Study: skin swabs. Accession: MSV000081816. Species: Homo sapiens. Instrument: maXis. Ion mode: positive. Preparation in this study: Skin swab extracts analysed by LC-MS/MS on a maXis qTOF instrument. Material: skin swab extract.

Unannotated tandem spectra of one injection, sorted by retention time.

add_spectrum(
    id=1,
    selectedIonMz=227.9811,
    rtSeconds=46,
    peakList=[(115.9616, 53), (116.0720, 49), (136.9517, 57), (145.9296, 57), (198.2536, 35), (204.9620, 88), (204.9738, 100), (209.0987, 51), (211.1099, 42), (225.0956, 49)]
)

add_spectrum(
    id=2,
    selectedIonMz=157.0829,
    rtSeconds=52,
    peakList=[(125.0042, 11), (141.0523, 12), (157.0831, 100)]
)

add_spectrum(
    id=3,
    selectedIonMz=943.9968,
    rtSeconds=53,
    peakList=[(206.1351, 18), (418.8900, 13), (586.7000, 17), (598.7142, 12), (654.4191, 16), (730.0730, 19), (769.7532, 18), (793.8175, 13), (879.1757, 12), (944.0043, 100)]
)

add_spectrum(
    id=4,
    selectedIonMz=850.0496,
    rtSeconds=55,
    peakList=[(228.1218, 26), (298.9114, 12), (431.9473, 17), (451.9505, 12), (543.9618, 10), (549.2515, 13), (676.8465, 10), (808.0020, 100), (808.9976, 21), (850.0599, 24)]
)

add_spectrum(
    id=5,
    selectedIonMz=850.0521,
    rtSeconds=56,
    peakList=[(291.9467, 12), (470.9533, 17), (588.7088, 14), (588.7769, 18), (595.7784, 13), (675.9863, 33), (710.7846, 11), (807.9910, 100), (809.0085, 24), (850.0504, 51)]
)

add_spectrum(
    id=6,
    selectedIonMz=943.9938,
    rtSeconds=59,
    peakList=[(351.7609, 18), (443.6957, 16), (530.9092, 24), (625.9114, 21), (707.8447, 16), (732.9724, 18), (739.6081, 33), (742.0492, 21), (808.0523, 21), (943.9876, 100)]
)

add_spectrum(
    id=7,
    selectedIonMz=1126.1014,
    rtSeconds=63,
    peakList=[(146.0580, 8), (188.0687, 50), (189.0770, 13), (205.0978, 100), (205.2184, 7), (206.0893, 6), (228.1074, 8), (725.0961, 6), (922.0074, 33), (923.0189, 8)]
)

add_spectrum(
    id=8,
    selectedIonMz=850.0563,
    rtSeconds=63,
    peakList=[(293.9927, 24), (300.8397, 24), (371.8402, 23), (431.9485, 17), (675.9842, 16), (808.0076, 100), (808.0804, 17), (809.0014, 22), (831.3153, 17), (850.0648, 43)]
)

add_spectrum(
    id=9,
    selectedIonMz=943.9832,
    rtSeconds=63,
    peakList=[(228.1169, 17), (278.8662, 19), (298.0955, 23), (630.8725, 7), (685.0341, 10), (731.9930, 11), (764.9041, 18), (764.9532, 14), (911.1650, 11), (943.9898, 100)]
)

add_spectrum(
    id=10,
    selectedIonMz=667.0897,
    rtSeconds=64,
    peakList=[(189.0866, 11), (226.1132, 8), (269.9341, 14), (455.9939, 8), (458.9077, 9), (468.1051, 8), (474.8777, 8), (536.8762, 9), (622.0331, 100), (623.0289, 24)]
)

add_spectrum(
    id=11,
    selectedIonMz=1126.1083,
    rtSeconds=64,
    peakList=[(188.0702, 95), (193.0440, 11), (205.0961, 100), (206.1003, 30), (208.0928, 15), (226.0975, 11), (434.0301, 8), (921.9984, 68), (923.0151, 13), (1019.7979, 8)]
)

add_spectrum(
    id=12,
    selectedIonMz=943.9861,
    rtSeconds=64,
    peakList=[(227.0821, 25), (358.8829, 14), (367.1424, 20), (475.4672, 17), (488.0172, 14), (733.6286, 20), (778.9812, 15), (805.8728, 14), (816.0410, 16), (943.9866, 100)]
)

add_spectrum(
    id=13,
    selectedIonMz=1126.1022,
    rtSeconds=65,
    peakList=[(143.0687, 8), (157.0829, 9), (188.0712, 100), (189.0715, 8), (205.0963, 93), (206.1004, 31), (208.1011, 7), (773.0247, 6), (842.9371, 9), (922.0149, 45)]
)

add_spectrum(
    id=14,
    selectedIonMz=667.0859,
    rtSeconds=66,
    peakList=[(291.9377, 11), (327.9675, 12), (415.9695, 9), (452.0946, 17), (455.9855, 23), (466.9819, 10), (539.9965, 14), (558.0120, 8), (622.0325, 100), (623.0292, 27)]
)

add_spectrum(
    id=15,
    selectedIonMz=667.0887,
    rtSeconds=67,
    peakList=[(269.9213, 12), (336.9453, 14), (364.9113, 10), (424.9206, 11), (455.9866, 23), (475.0868, 10), (540.0057, 10), (591.8489, 11), (622.0343, 100), (623.0479, 11)]
)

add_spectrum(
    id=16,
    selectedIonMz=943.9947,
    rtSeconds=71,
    peakList=[(208.1406, 19), (326.9513, 22), (329.9630, 16), (556.6530, 15), (638.4499, 13), (648.9944, 13), (804.5978, 15), (853.8745, 20), (928.6552, 19), (943.9978, 100)]
)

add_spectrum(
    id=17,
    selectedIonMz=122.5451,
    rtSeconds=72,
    peakList=[(90.5253, 100), (93.2785, 16), (99.5297, 39), (111.0451, 5)]
)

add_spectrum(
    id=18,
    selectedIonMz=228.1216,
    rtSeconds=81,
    peakList=[(115.0834, 34), (116.0672, 36), (116.0857, 34), (118.0890, 100), (139.0716, 30), (163.9402, 32), (183.1157, 49), (186.9549, 9), (207.9825, 8), (209.1175, 24)]
)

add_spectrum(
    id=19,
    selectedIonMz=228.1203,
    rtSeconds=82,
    peakList=[(111.0446, 12), (116.0670, 13), (118.0711, 18), (183.1116, 48), (228.1170, 100)]
)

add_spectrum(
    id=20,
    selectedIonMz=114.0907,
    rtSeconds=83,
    peakList=[(97.0627, 6), (114.0911, 100)]
)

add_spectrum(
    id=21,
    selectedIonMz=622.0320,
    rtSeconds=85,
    peakList=[(248.9736, 6), (313.8263, 5), (331.9477, 8), (349.9662, 7), (393.9645, 19), (413.9671, 6), (477.9823, 8), (495.9987, 5), (540.0103, 7), (622.0305, 100)]
)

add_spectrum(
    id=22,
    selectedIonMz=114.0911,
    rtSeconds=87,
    peakList=[(113.0190, 13), (114.0907, 100), (114.2264, 2)]
)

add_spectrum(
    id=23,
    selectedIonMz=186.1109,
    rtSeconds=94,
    peakList=[(143.9547, 100), (145.9283, 43), (181.9138, 18)]
)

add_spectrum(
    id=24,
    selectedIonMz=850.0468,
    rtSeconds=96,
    peakList=[(175.9896, 11), (198.1050, 19), (391.9326, 12), (393.0159, 15), (480.9991, 11), (584.0101, 15), (675.9858, 13), (780.8254, 13), (808.0027, 100), (850.0516, 39)]
)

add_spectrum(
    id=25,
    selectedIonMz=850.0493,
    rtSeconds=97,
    peakList=[(210.9271, 17), (228.1150, 26), (248.9205, 13), (373.9693, 14), (621.2460, 22), (628.8958, 13), (675.9803, 18), (807.9905, 100), (808.9872, 15), (850.0535, 39)]
)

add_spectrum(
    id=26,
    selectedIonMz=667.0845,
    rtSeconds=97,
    peakList=[(239.0842, 15), (269.9449, 17), (310.0022, 12), (336.9413, 13), (351.9522, 11), (393.9737, 17), (541.0248, 14), (622.0432, 100), (622.1153, 20), (623.0262, 38)]
)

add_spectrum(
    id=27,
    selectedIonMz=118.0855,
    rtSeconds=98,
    peakList=[(91.0530, 77), (118.0829, 100)]
)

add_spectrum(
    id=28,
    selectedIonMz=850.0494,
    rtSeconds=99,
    peakList=[(221.0774, 10), (226.1256, 13), (228.1177, 12), (350.0027, 9), (439.7661, 10), (484.2287, 10), (620.8011, 10), (675.9786, 14), (808.0016, 100), (850.0543, 24)]
)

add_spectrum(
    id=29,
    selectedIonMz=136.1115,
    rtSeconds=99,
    peakList=[(91.0552, 59), (92.0551, 10), (119.0833, 66), (119.1091, 18), (120.0824, 9), (136.1093, 100)]
)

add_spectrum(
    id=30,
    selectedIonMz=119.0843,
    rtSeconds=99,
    peakList=[(91.0538, 100), (92.0586, 23), (96.9625, 7), (119.0827, 71)]
)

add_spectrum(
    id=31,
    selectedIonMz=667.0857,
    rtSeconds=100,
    peakList=[(247.9279, 14), (250.9028, 14), (290.9180, 13), (350.0500, 19), (475.9830, 14), (476.9091, 14), (598.1595, 13), (609.9222, 16), (622.0248, 100), (623.0270, 14)]
)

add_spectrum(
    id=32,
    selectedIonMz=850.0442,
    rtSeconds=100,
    peakList=[(171.0826, 16), (226.1041, 13), (367.8484, 17), (391.9587, 16), (436.9550, 14), (552.0119, 15), (709.1919, 20), (808.0030, 100), (808.9976, 14), (850.0549, 28)]
)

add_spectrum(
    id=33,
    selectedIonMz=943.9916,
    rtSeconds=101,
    peakList=[(643.0674, 15), (643.9011, 16), (658.1089, 25), (717.0536, 14), (774.4164, 17), (778.1088, 26), (822.3080, 26), (854.9452, 17), (873.4680, 14), (943.9930, 100)]
)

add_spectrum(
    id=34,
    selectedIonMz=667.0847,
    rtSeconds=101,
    peakList=[(241.1211, 13), (412.7856, 9), (415.9778, 9), (468.2500, 10), (478.0079, 10), (512.9651, 10), (518.9047, 6), (622.0295, 100), (623.0274, 7), (627.3222, 6)]
)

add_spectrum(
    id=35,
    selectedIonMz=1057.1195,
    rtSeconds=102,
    peakList=[(119.0839, 15), (136.1102, 100), (137.1168, 6), (228.1235, 8), (516.6591, 6), (816.7484, 9), (842.0436, 5), (922.0051, 11), (970.7748, 7), (1019.2177, 11)]
)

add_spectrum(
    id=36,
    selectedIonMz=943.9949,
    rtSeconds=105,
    peakList=[(203.0555, 9), (538.6967, 18), (571.6506, 13), (602.5959, 20), (721.0396, 10), (769.7529, 16), (788.2740, 9), (845.9510, 20), (852.5411, 12), (943.9952, 100)]
)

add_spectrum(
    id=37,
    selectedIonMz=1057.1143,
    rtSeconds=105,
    peakList=[(91.0522, 37), (119.0794, 20), (120.0869, 5), (136.1113, 100), (157.0829, 6), (293.1143, 5), (527.9938, 5), (872.6519, 5), (923.0215, 12), (954.5641, 5)]
)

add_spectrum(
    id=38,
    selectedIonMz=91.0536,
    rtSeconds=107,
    peakList=[(90.6650, 6), (91.0554, 100), (91.1122, 21), (91.1345, 8)]
)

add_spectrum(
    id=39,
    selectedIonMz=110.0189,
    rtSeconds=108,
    peakList=[(89.5066, 83), (98.5133, 100), (100.0524, 4), (110.0165, 21)]
)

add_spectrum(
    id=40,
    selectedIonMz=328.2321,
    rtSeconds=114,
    peakList=[(91.0534, 9), (97.0976, 9), (133.0865, 10), (152.0608, 10), (177.1147, 10), (214.1240, 8), (247.1123, 8), (263.9071, 9), (283.1738, 100), (328.2311, 74)]
)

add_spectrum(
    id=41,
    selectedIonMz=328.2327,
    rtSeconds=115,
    peakList=[(89.0441, 9), (89.0548, 8), (133.0812, 11), (150.1306, 14), (177.1183, 15), (211.1405, 14), (247.1192, 13), (283.1770, 100), (284.1812, 13), (328.2331, 61)]
)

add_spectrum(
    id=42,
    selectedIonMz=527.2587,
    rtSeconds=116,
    peakList=[(227.1155, 11), (256.1393, 9), (286.1537, 8), (361.0912, 11), (375.6861, 10), (398.1873, 9), (414.0312, 11), (446.0107, 10), (517.8801, 10), (527.2592, 100)]
)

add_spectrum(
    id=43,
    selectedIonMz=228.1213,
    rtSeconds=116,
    peakList=[(142.9953, 15), (228.1222, 100)]
)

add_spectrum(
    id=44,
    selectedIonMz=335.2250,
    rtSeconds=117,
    peakList=[(91.0538, 31), (119.0844, 9), (150.1267, 100), (151.1313, 16), (202.1235, 7), (212.1081, 19), (244.0799, 18), (294.1371, 13), (313.2737, 11), (317.1285, 16)]
)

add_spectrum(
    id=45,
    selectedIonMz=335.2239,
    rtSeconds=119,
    peakList=[(87.0958, 7), (91.0515, 8), (116.0690, 8), (150.0952, 6), (150.1253, 100), (151.1283, 11), (235.0819, 8), (296.1579, 6), (303.1287, 11), (317.3023, 5)]
)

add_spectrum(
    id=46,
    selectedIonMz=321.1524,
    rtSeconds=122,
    peakList=[(110.0737, 9), (150.1330, 18), (241.2154, 12), (273.8471, 9), (279.0012, 13), (293.0547, 11), (303.1396, 44), (305.7364, 4), (319.1351, 5), (321.1488, 100)]
)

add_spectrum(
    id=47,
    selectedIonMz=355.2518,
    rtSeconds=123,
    peakList=[(102.0512, 23), (138.0634, 24), (150.1266, 27), (160.1050, 24), (264.1727, 18), (282.1872, 32), (285.1669, 22), (302.1498, 19), (310.1854, 100), (347.0701, 22)]
)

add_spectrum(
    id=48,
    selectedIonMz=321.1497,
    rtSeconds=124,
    peakList=[(129.1041, 24), (144.0497, 24), (179.1093, 23), (263.1046, 30), (287.0933, 27), (303.1418, 100), (303.2087, 31), (304.1371, 27), (319.1412, 70), (321.1510, 98)]
)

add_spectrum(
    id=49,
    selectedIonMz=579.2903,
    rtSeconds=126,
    peakList=[(106.0524, 17), (110.0689, 22), (149.1076, 18), (209.0894, 15), (276.1257, 14), (277.1804, 15), (282.1196, 17), (531.2569, 14), (577.7756, 21), (579.2922, 100)]
)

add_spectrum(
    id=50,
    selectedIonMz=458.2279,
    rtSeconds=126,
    peakList=[(110.0733, 100), (112.0873, 72), (139.0548, 70), (175.1176, 60), (258.1048, 70), (332.1595, 64), (338.1811, 59), (374.9302, 58), (405.6951, 59), (429.2138, 62)]
)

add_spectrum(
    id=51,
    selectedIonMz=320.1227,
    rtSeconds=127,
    peakList=[(102.0550, 90), (136.0663, 81), (155.0803, 75), (158.0788, 79), (188.0671, 97), (239.0839, 94), (243.0796, 94), (267.0595, 100), (270.1123, 94), (320.1258, 93)]
)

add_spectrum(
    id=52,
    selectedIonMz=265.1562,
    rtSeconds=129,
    peakList=[(103.0745, 12), (120.0810, 11), (147.0798, 15), (166.0843, 21), (201.1309, 16), (221.1071, 12), (229.1033, 6), (255.1525, 13), (263.1513, 8), (265.1588, 100)]
)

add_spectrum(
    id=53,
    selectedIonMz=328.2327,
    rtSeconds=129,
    peakList=[(283.1750, 100), (284.1781, 23), (328.2339, 76)]
)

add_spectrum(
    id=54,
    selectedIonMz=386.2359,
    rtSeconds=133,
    peakList=[(133.0846, 22), (185.1595, 34), (233.1476, 22), (237.2164, 29), (243.0797, 23), (295.1758, 23), (334.6580, 28), (341.1919, 80), (377.7308, 22), (386.2341, 100)]
)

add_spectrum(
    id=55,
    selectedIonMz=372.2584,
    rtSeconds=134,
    peakList=[(133.0828, 23), (160.0972, 8), (239.1547, 6), (327.1988, 89), (327.2319, 10), (328.2036, 25), (354.2085, 13), (356.1954, 7), (357.1687, 6), (372.2562, 100)]
)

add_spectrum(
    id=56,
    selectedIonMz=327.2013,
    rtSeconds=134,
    peakList=[(89.0624, 14), (89.0864, 10), (95.0784, 11), (120.0796, 23), (133.0854, 57), (177.1103, 15), (185.1637, 9), (235.1253, 9), (283.1684, 12), (327.1990, 100)]
)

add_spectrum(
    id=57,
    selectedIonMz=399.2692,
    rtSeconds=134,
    peakList=[(134.0434, 11), (160.1024, 12), (162.1016, 10), (171.1038, 11), (190.0742, 10), (204.1242, 17), (354.2151, 100), (355.2120, 16), (386.6801, 11), (388.1968, 15)]
)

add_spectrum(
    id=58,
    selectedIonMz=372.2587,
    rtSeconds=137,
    peakList=[(88.0647, 5), (133.0882, 13), (182.0835, 5), (229.1108, 5), (309.1554, 5), (327.2017, 68), (328.2044, 9), (354.2141, 9), (355.2133, 8), (372.2606, 100)]
)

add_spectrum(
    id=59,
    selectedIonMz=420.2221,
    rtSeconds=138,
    peakList=[(182.0790, 7), (185.0787, 7), (186.0884, 9), (219.1296, 14), (226.1104, 8), (291.1243, 7), (349.1501, 7), (365.2036, 10), (408.4322, 11), (420.2203, 100)]
)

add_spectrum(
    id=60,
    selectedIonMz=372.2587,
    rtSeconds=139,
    peakList=[(103.0410, 7), (133.0849, 10), (177.1121, 9), (239.1534, 7), (326.1802, 4), (327.2015, 100), (328.1981, 15), (329.1945, 4), (354.2099, 7), (372.2610, 94)]
)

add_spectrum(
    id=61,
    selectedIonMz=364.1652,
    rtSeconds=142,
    peakList=[(216.1342, 21), (220.1729, 21), (225.1077, 19), (243.1291, 24), (301.1451, 21), (305.1616, 95), (343.1957, 20), (347.2183, 23), (362.2000, 22), (364.1624, 100)]
)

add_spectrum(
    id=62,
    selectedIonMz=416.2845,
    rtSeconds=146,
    peakList=[(89.0584, 5), (177.1086, 4), (221.1332, 5), (248.1478, 8), (336.2057, 4), (371.2314, 40), (372.2275, 11), (398.2365, 14), (402.2009, 5), (416.2853, 100)]
)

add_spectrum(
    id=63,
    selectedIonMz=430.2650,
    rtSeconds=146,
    peakList=[(175.0978, 31), (228.1141, 53), (287.1454, 28), (371.2361, 30), (385.2099, 58), (386.2064, 26), (412.2119, 33), (412.2472, 30), (428.2480, 33), (430.2635, 100)]
)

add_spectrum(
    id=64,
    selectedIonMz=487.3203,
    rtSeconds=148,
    peakList=[(160.0938, 12), (204.1204, 13), (232.1113, 10), (248.1497, 19), (292.1736, 17), (424.2503, 12), (442.2636, 100), (443.2635, 19), (455.3111, 15), (484.9664, 14)]
)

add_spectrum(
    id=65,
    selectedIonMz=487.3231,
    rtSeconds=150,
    peakList=[(160.0959, 31), (204.1243, 22), (248.1509, 21), (292.1703, 19), (336.1985, 14), (414.2679, 10), (424.2559, 14), (442.2626, 100), (443.2684, 22), (472.2815, 17)]
)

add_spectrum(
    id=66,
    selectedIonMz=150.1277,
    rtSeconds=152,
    peakList=[(91.0533, 25), (119.0849, 28), (132.0036, 12), (150.1248, 100)]
)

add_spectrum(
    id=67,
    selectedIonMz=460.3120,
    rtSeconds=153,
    peakList=[(133.0817, 9), (134.0879, 5), (221.1320, 3), (270.9419, 3), (354.1982, 3), (415.2533, 37), (416.2639, 3), (442.2661, 11), (443.2750, 4), (460.3116, 100)]
)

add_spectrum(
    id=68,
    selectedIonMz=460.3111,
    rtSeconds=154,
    peakList=[(89.0573, 3), (133.0853, 10), (177.1110, 4), (265.1587, 2), (371.2191, 2), (415.2522, 47), (416.2544, 8), (442.2599, 14), (455.2594, 3), (460.3096, 100)]
)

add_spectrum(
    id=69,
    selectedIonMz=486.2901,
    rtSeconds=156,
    peakList=[(160.0940, 15), (204.1211, 28), (248.1474, 23), (249.1643, 8), (292.1759, 24), (336.2142, 8), (380.2242, 9), (381.2352, 11), (442.2628, 21), (486.2919, 100)]
)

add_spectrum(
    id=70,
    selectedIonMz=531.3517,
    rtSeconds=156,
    peakList=[(160.0956, 20), (204.1216, 10), (220.1490, 13), (248.1483, 20), (292.1736, 13), (336.2016, 7), (379.1823, 6), (380.2245, 27), (486.2918, 100), (487.2917, 13)]
)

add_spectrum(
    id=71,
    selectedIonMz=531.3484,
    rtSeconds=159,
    peakList=[(133.0633, 64), (151.0887, 30), (248.1481, 69), (292.1726, 49), (336.1919, 38), (486.2878, 100), (487.2899, 55), (498.2815, 30), (516.3079, 57), (517.9206, 32)]
)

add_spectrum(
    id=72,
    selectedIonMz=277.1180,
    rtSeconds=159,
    peakList=[(104.0572, 19), (120.0795, 100), (166.0920, 39), (191.0811, 14), (201.1608, 14), (206.1094, 18), (217.0941, 24), (231.1139, 33), (251.0817, 15), (277.1139, 51)]
)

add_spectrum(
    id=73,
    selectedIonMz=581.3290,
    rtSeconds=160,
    peakList=[(81.0431, 48), (93.0702, 51), (169.1420, 54), (183.1185, 61), (197.0897, 56), (214.1161, 100), (287.1448, 48), (343.1863, 49), (448.2281, 65), (525.9600, 53)]
)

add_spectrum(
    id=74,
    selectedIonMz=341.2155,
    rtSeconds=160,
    peakList=[(87.0463, 34), (153.0899, 28), (163.0884, 30), (167.0637, 26), (191.1278, 27), (222.1036, 23), (289.1421, 28), (324.1365, 27), (325.1905, 100), (325.2350, 43)]
)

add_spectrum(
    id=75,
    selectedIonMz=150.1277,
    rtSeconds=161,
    peakList=[(91.0519, 41), (92.0570, 18), (104.0049, 5), (119.0864, 16), (131.9315, 4), (150.1249, 100)]
)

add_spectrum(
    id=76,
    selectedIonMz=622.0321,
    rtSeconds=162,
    peakList=[(157.1020, 5), (285.1231, 5), (310.9651, 5), (381.1763, 5), (393.9734, 6), (413.9801, 5), (540.0089, 7), (541.0353, 6), (572.7166, 5), (622.0259, 100)]
)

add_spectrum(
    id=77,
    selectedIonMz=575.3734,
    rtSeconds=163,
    peakList=[(220.1522, 8), (248.1467, 33), (292.1724, 37), (336.1975, 17), (337.2001, 13), (380.2232, 22), (502.3200, 14), (530.3129, 100), (531.3158, 31), (560.3220, 12)]
)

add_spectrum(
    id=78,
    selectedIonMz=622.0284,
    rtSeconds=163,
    peakList=[(79.0523, 4), (231.1663, 4), (479.2871, 4), (525.8790, 4), (540.0085, 5), (552.2985, 8), (557.0386, 6), (619.3080, 4), (620.3622, 4), (622.0317, 100)]
)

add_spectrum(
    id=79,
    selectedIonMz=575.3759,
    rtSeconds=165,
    peakList=[(248.1560, 18), (292.1651, 16), (336.2082, 21), (446.8955, 17), (472.8300, 17), (530.3109, 100), (531.3220, 23), (535.1054, 18), (560.3300, 40), (569.0370, 20)]
)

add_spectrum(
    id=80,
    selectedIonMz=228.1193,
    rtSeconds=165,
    peakList=[(113.9625, 9), (147.0669, 12), (163.1467, 12), (172.0356, 2), (188.8830, 15), (195.1021, 10), (228.1208, 100)]
)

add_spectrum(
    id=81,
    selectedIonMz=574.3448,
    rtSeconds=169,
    peakList=[(204.1207, 18), (248.1472, 18), (292.1779, 17), (293.1708, 10), (308.2148, 11), (336.2024, 29), (380.2234, 24), (381.2390, 10), (530.3176, 17), (574.3455, 100)]
)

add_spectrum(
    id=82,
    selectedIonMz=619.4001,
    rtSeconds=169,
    peakList=[(248.1487, 22), (292.1729, 30), (336.2030, 19), (366.2096, 12), (380.2269, 12), (381.2327, 13), (424.2570, 17), (574.3420, 100), (575.3542, 22), (604.3547, 17)]
)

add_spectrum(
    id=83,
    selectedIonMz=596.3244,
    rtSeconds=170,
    peakList=[(120.0791, 7), (155.0120, 6), (255.0803, 5), (396.7337, 7), (501.2734, 5), (502.6925, 5), (530.2739, 5), (553.2720, 4), (594.5777, 6), (596.3262, 100)]
)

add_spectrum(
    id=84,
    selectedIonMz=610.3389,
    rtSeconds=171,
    peakList=[(129.1038, 5), (169.0550, 4), (218.1271, 5), (244.8185, 5), (306.1614, 6), (498.1753, 4), (519.3195, 4), (590.3956, 4), (601.8265, 4), (610.3414, 100)]
)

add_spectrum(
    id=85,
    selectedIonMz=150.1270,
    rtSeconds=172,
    peakList=[(119.0892, 34), (150.1261, 100)]
)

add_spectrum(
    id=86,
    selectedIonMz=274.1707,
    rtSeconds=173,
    peakList=[(144.9565, 34), (186.1079, 58), (211.0685, 64), (212.0495, 97), (213.1824, 100), (228.1863, 45), (235.0905, 83), (237.1420, 92), (265.1583, 29)]
)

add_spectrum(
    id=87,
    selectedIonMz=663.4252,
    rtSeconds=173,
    peakList=[(248.1461, 22), (249.1495, 17), (292.1737, 26), (336.1980, 67), (424.2529, 19), (618.3717, 100), (619.3583, 20), (619.4012, 24), (622.0290, 18), (648.3912, 21)]
)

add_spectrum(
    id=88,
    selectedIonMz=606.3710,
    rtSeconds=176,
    peakList=[(89.0590, 14), (133.0844, 43), (175.0964, 10), (177.1116, 27), (265.1630, 9), (267.1324, 8), (309.2008, 7), (573.3516, 11), (591.3609, 100), (592.3651, 17)]
)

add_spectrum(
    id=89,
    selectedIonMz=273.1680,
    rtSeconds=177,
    peakList=[(156.0422, 3), (181.1316, 11), (242.1160, 12), (244.0312, 5), (264.1743, 10), (273.1664, 100)]
)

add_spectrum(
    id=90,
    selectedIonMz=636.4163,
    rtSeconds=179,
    peakList=[(199.1100, 20), (201.1001, 17), (458.7179, 18), (489.2155, 16), (491.2547, 16), (526.1801, 18), (591.3289, 18), (625.0487, 19), (631.1216, 19), (636.4200, 100)]
)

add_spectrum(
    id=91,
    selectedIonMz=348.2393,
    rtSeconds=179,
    peakList=[(192.0883, 21), (217.0489, 21), (217.1311, 28), (218.1474, 21), (219.1069, 23), (229.1422, 97), (243.1175, 27), (262.1609, 20), (263.1519, 22), (348.2366, 100)]
)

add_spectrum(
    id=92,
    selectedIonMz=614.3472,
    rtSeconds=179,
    peakList=[(105.0700, 23), (264.1018, 23), (381.2385, 23), (412.6969, 23), (525.8298, 25), (558.0818, 25), (589.8142, 23), (607.5480, 36), (610.9012, 39), (614.3401, 100)]
)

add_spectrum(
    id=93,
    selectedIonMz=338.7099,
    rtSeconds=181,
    peakList=[(89.0584, 53), (91.0782, 23), (133.0851, 100), (166.0889, 35), (177.1067, 25), (188.1131, 25), (265.1526, 20), (329.1903, 22), (329.2093, 20), (337.1681, 79)]
)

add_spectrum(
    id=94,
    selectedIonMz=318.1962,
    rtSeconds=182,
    peakList=[(89.0464, 15), (89.0601, 31), (124.0764, 17), (133.0830, 100), (155.1014, 21), (175.0923, 16), (177.1092, 15), (184.9480, 20), (193.0461, 17), (301.1524, 16)]
)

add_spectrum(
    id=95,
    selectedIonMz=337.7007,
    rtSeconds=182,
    peakList=[(89.0617, 100), (133.0840, 70), (134.0853, 73), (166.0898, 41), (177.1084, 69), (188.1293, 66), (315.1506, 49), (315.6657, 43), (320.1705, 54), (329.1874, 96)]
)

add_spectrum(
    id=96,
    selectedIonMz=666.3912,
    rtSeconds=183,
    peakList=[(103.0393, 16), (133.0859, 7), (177.1077, 12), (244.0532, 7), (282.1733, 6), (622.0281, 31), (623.0400, 6), (649.3612, 19), (664.3204, 8), (666.3903, 100)]
)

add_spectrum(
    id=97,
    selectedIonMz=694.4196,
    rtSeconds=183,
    peakList=[(90.0584, 14), (101.0731, 18), (202.0772, 13), (235.1015, 22), (359.1577, 15), (377.2353, 15), (633.8167, 14), (656.8441, 15), (672.1754, 19), (694.4178, 100)]
)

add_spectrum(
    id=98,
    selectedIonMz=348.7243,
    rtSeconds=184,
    peakList=[(89.0578, 100), (133.0841, 96), (134.0844, 24), (160.0678, 26), (177.1091, 68), (214.9932, 21), (221.1382, 63), (228.1220, 21), (287.1633, 20), (332.1531, 30)]
)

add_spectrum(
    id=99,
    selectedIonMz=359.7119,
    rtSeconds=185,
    peakList=[(89.0593, 48), (89.0891, 27), (133.0845, 99), (177.1108, 60), (199.1794, 51), (205.0883, 44), (227.1775, 45), (252.1593, 27), (341.2120, 29), (351.2033, 100)]
)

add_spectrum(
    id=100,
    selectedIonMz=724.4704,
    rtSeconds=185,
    peakList=[(133.0836, 18), (163.1097, 5), (179.1263, 5), (207.1237, 5), (233.1483, 6), (238.1193, 5), (362.6913, 6), (375.1965, 5), (672.0905, 7), (724.4719, 100)]
)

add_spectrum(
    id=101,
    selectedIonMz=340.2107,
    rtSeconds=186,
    peakList=[(89.0526, 15), (133.0847, 100), (155.0946, 16), (164.1007, 18), (165.0727, 13), (169.0966, 20), (177.1148, 19), (218.1403, 13), (243.1491, 16), (259.1322, 15)]
)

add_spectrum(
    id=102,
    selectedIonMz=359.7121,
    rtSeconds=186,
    peakList=[(87.0439, 71), (155.0973, 61), (166.0805, 75), (210.1017, 65), (221.1287, 100), (223.0656, 64), (255.1536, 68), (301.0762, 68), (351.1952, 93), (351.7002, 76)]
)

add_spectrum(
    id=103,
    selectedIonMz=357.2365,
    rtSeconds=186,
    peakList=[(89.0572, 43), (103.0379, 36), (133.0836, 75), (166.0885, 100), (181.0875, 47), (194.0448, 38), (244.1657, 46), (318.1970, 41), (340.7040, 34), (351.1980, 48)]
)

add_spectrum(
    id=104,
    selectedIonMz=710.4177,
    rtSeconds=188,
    peakList=[(103.0434, 12), (133.0844, 14), (175.1053, 11), (486.1530, 12), (503.5377, 14), (523.1662, 13), (524.0211, 12), (608.1367, 14), (693.3801, 40), (710.4194, 100)]
)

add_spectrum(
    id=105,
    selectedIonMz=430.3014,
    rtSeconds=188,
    peakList=[(86.0988, 28), (133.0849, 63), (191.1286, 35), (209.0396, 25), (228.1144, 46), (261.0387, 100), (262.0386, 37), (365.2044, 24), (413.1199, 28), (430.2958, 31)]
)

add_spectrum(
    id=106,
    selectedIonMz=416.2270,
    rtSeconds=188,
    peakList=[(211.0968, 5), (227.1256, 10), (228.1200, 100), (229.1279, 16), (245.0708, 7), (263.0775, 7), (336.1920, 5), (392.1951, 8), (398.2358, 6), (408.7256, 11)]
)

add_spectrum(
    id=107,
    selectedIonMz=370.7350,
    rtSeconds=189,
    peakList=[(89.0599, 57), (133.0841, 100), (175.0945, 22), (177.1100, 57), (195.1200, 23), (210.1114, 22), (221.1379, 42), (265.1661, 32), (327.2033, 20), (340.1970, 22)]
)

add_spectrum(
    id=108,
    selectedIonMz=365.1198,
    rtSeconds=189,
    peakList=[(89.0644, 23), (95.0890, 13), (178.1127, 11), (199.1095, 13), (275.0545, 10), (345.1556, 18), (348.2212, 10), (360.1926, 13), (363.1870, 11), (365.1174, 100)]
)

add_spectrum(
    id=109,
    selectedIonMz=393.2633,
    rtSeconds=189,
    peakList=[(87.0424, 68), (89.0562, 60), (152.9864, 62), (178.1244, 68), (211.0904, 100), (337.2119, 70), (352.1884, 58), (360.9814, 59), (365.2102, 58), (391.6929, 65)]
)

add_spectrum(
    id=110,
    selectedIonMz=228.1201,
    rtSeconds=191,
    peakList=[(139.1109, 12), (144.9946, 13), (149.0570, 15), (181.1307, 16), (182.1101, 24), (186.9519, 26), (204.0335, 10), (210.0930, 15), (212.1245, 12), (228.1197, 100)]
)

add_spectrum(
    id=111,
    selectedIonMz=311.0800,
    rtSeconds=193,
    peakList=[(89.0612, 4), (170.0566, 14), (177.1105, 5), (213.1179, 4), (218.0189, 25), (291.1441, 6), (292.1352, 9), (293.2024, 5), (309.1424, 9), (311.0767, 100)]
)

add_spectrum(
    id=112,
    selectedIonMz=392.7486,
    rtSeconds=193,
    peakList=[(87.0462, 31), (133.0835, 100), (155.0886, 30), (177.1130, 83), (239.1586, 35), (243.1460, 57), (250.9272, 31), (324.9901, 27), (368.1331, 32), (384.2460, 30)]
)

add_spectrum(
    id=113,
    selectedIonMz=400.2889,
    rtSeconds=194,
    peakList=[(99.0599, 25), (117.0888, 27), (119.0663, 27), (147.1046, 36), (177.1145, 48), (206.1606, 25), (210.1152, 29), (251.1539, 27), (307.2191, 27), (383.2639, 100)]
)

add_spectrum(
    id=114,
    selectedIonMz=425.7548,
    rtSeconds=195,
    peakList=[(89.0590, 61), (133.0849, 100), (177.1134, 55), (188.1010, 16), (221.1398, 40), (261.1369, 18), (406.2473, 27), (417.2380, 43), (417.7382, 37), (425.7566, 15)]
)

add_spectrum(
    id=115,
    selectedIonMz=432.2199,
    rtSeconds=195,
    peakList=[(133.0837, 50), (177.1183, 42), (193.0508, 78), (228.1195, 100), (228.1504, 40), (282.1290, 44), (372.1870, 50), (377.7147, 51), (386.2410, 40), (394.2395, 46)]
)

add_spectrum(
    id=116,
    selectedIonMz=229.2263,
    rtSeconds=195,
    peakList=[(123.1145, 8), (131.0711, 7), (184.1698, 100), (185.1724, 13), (211.1102, 6), (213.8471, 5), (229.2281, 71)]
)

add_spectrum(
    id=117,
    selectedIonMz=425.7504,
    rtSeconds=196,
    peakList=[(89.0570, 46), (90.0612, 63), (124.0776, 29), (133.0846, 100), (134.0874, 43), (199.1280, 36), (210.1204, 33), (406.7432, 28), (415.2588, 35), (417.2409, 71)]
)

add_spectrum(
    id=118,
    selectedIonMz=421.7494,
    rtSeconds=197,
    peakList=[(89.0579, 72), (121.0992, 23), (181.0302, 22), (235.1423, 28), (239.1523, 22), (279.1417, 25), (397.2519, 36), (419.2262, 100), (420.2348, 24), (421.7533, 25)]
)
